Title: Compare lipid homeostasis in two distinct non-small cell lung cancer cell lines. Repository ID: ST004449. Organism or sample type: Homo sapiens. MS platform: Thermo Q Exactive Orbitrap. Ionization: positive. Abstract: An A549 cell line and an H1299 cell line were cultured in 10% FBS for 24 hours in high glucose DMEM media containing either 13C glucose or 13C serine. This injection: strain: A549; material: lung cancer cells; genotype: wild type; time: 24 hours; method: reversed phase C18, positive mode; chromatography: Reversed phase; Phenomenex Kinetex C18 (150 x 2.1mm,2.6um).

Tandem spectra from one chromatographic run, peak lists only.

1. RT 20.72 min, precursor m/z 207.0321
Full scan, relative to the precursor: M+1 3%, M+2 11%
strong (>30%): 207.0312
medium (5-30%): 75.0262 176.9854 191.0013 192.9792
weak (<5%): 93.0372

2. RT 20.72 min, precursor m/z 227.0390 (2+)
strong (>30%): 229.0366
medium (5-30%): 69.0699 227.0395 231.0164
weak (<5%): 52.7449 57.8110 58.7019 62.3472 66.3635 68.3105 71.0857 73.7725 111.1217 114.5035 118.9439 119.0003 120.5668

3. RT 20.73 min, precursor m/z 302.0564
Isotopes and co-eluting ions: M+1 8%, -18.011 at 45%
strong (>30%): 53.2836 59.3057 60.4763 92.2337 99.5159 117.9434 122.4793

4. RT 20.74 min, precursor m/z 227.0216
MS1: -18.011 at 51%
strong (>30%): 69.0697 95.0854

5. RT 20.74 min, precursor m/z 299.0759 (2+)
strong (>30%): 301.0586
medium (5-30%): 283.0476 285.0273
weak (<5%): 73.0468 80.6884 86.5424 91.0572 95.6323 117.8892 121.9311 131.2314 135.1414 162.4524 176.7303 227.0389 267.0175 268.9967 275.8873

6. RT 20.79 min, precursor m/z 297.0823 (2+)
strong (>30%): 299.0609
medium (5-30%): 281.0502 283.0296
weak (<5%): 73.0466 91.0571 225.0423 265.0185 266.9979

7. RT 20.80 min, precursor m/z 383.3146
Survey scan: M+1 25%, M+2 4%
strong (>30%): 57.0700 71.0854 81.0695 85.1010 95.0852 155.1425 383.3194
medium (5-30%): 53.9027 67.0541 69.0699 83.0853 122.9065 127.1112 127.8287 137.1319 193.9170 239.1603 355.0648

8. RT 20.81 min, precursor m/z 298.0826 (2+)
strong (>30%): 300.0613
medium (5-30%): 282.0505 284.0302
weak (<5%): 73.0466 91.0571 226.0432 266.0187 267.9984 283.0291

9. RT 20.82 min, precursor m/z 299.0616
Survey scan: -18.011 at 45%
strong (>30%): 283.0479 285.0271
medium (5-30%): 56.0106 73.0465 91.0571 91.9708 132.0161 183.8198 215.7610 220.9950 267.0157 268.9965 272.1934 299.0589

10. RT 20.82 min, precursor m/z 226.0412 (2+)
strong (>30%): 228.0402
medium (5-30%): 226.0418 230.0193
weak (<5%): 91.0540 125.1216 229.0180

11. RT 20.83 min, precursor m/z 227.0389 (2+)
strong (>30%): 229.0366
medium (5-30%): 227.0394 231.0170
weak (<5%): 56.9620 57.0701 58.9618 59.5644 59.6556 60.3691 63.5887 69.0698 69.2741 70.4546 77.5972 85.0910 117.2015 127.8939 210.3396 240.0327

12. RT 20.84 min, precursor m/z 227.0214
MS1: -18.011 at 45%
strong (>30%): 54.0963 65.1577
